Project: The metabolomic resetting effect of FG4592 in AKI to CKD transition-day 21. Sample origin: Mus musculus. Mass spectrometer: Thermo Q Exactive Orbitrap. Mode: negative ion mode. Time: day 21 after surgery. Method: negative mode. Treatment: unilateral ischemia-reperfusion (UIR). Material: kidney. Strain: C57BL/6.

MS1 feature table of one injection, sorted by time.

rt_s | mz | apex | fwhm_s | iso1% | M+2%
236 | 151.025 | 3.1e5 | 5 | - | -
236 | 104.034 | 2.2e5 | 6 | - | -
236 | 117.018 | 2.1e5 | 1 | - | -
236 | 131.034 | 2.1e5 | 1 | - | -
237 | 134.046 | 4.2e5 | 2 | - | -
237 | 116.070 | 4.7e5 | 1 | - | -
238 | 130.982 | 4.8e5 | 10 | - | -
238 | 112.984 | 4.2e5 | 8 | - | -
238 | 124.039 | 2.8e5 | 4 | - | -
238 | 145.049 | 1.8e5 | 17 | - | -
238 | 129.037 | 1.2e5 | 20 | - | -
239 | 137.023 | 2.2e5 | 3 | - | -
239 | 116.927 | 9.0e5 | 4 | - | -
239 | 116.070 | 4.9e5 | 4 | - | -
239 | 151.025 | 3.0e5 | 5 | - | -
239 | 125.034 | 2.0e5 | 3 | - | -
240 | 134.046 | 4.5e5 | 2 | - | -
240 | 104.034 | 2.0e5 | 6 | - | -
240 | 144.065 | 1.7e5 | 4 | - | -
240 | 126.030 | 1.2e5 | 10 | - | -
240 | 135.893 | 8.1e4 | 48 | - | -
241 | 117.927 | 1.0e5 | 1 | 11 | -
241 | 144.065 | 1.7e5 | 2 | - | -
242 | 134.046 | 4.8e5 | 2 | - | -
242 | 137.023 | 2.2e5 | 6 | - | -
242 | 117.927 | 1.2e5 | 4 | 9 | -
242 | 134.893 | 6.9e5 | 6 | - | -
242 | 144.065 | 1.6e5 | 2 | - | -
244 | 134.046 | 4.0e5 | 3 | - | -
244 | 151.025 | 2.8e5 | 4 | - | -
244 | 130.050 | 1.9e5 | 2 | - | -
244 | 125.034 | 1.8e5 | 4 | - | -
245 | 117.018 | 2.1e5 | 5 | - | -
245 | 131.070 | 9.4e4 | 116 | - | -
246 | 160.975 | 2.9e5 | 2 | - | -
246 | 130.050 | 2.1e5 | 3 | - | -
246 | 104.034 | 2.1e5 | 4 | - | -
246 | 202.108 | 1.3e5 | 8 | 12 | -
247 | 116.927 | 8.7e5 | 11 | - | -
247 | 116.070 | 4.6e5 | 4 | - | -
247 | 292.141 | 4.3e5 | 8 | 12 | 2
247 | 134.046 | 4.0e5 | 3 | - | -
247 | 130.982 | 4.3e5 | 2 | - | -
247 | 160.975 | 3.2e5 | 2 | - | -
247 | 272.884 | 3.1e5 | 115 | - | -
247 | 131.034 | 2.2e5 | 12 | - | -
248 | 117.927 | 1.1e5 | 18 | - | -
248 | 104.034 | 2.1e5 | 2 | - | -
249 | 134.894 | 6.1e5 | 2 | - | -
249 | 116.070 | 4.6e5 | 11 | - | -
249 | 151.025 | 3.0e5 | 7 | - | -
249 | 129.018 | 1.5e5 | 23 | - | -
249 | 134.046 | 3.7e5 | 2 | - | -
249 | 147.029 | 1.1e5 | 24 | - | -
250 | 117.018 | 2.1e5 | 3 | - | -
252 | 112.984 | 4.1e5 | 4 | - | -
252 | 137.023 | 2.3e5 | 5 | - | -
252 | 130.050 | 1.9e5 | 6 | - | -
253 | 116.927 | 7.8e5 | 3 | - | -
253 | 117.018 | 2.1e5 | 2 | - | -
253 | 144.065 | 1.7e5 | 10 | - | -
255 | 101.023 | 8.6e5 | 10 | - | -
255 | 112.984 | 4.2e5 | 6 | - | -
255 | 118.050 | 2.8e5 | 8 | - | -
255 | 104.034 | 2.5e5 | 7 | - | -
256 | 138.055 | 1.1e5 | 13 | - | -
256 | 129.037 | 1.1e5 | 5 | - | -
256 | 182.045 | 3.4e4 | 16 | - | -
257 | 137.023 | 2.3e5 | 3 | - | -
257 | 151.025 | 3.1e5 | 6 | - | -
257 | 145.049 | 1.6e5 | 3 | - | -
257 | 118.050 | 2.6e5 | 8 | 7 | 3
258 | 262.130 | 5.7e4 | 7 | - | -
258 | 158.081 | 3.7e5 | 15 | - | -
258 | 144.044 | 1.2e5 | 35 | - | -
258 | 138.055 | 1.1e5 | 5 | 10 | -
259 | 131.034 | 2.1e5 | 15 | - | -
259 | 104.034 | 2.1e5 | 2 | 4 | -
259 | 101.023 | 8.6e5 | 12 | - | -
259 | 116.927 | 8.5e5 | 7 | - | -
259 | 116.070 | 4.6e5 | 2 | - | -
259 | 130.982 | 4.2e5 | 5 | - | -
259 | 134.046 | 3.4e5 | 2 | - | -
259 | 143.914 | 1.6e5 | 13 | - | -
259 | 279.996 | 7.2e4 | 13 | - | -
259 | 173.986 | 6.0e4 | 16 | - | -
260 | 112.984 | 4.4e5 | 2 | - | -
260 | 117.018 | 2.3e5 | 3 | - | -
260 | 137.023 | 2.3e5 | 4 | - | -
260 | 130.050 | 2.1e5 | 2 | - | -
261 | 160.975 | 2.8e5 | 3 | - | -
261 | 104.034 | 1.8e5 | 2 | - | -
262 | 130.050 | 2.0e5 | 3 | - | -
263 | 134.046 | 2.9e5 | 2 | - | -
263 | 137.023 | 2.2e5 | 2 | - | -
263 | 116.034 | 2.1e5 | 16 | - | -
263 | 145.049 | 1.7e5 | 6 | - | -
263 | 116.927 | 7.7e5 | 2 | - | -
263 | 112.984 | 4.2e5 | 10 | - | -
263 | 151.025 | 2.7e5 | 1 | - | -
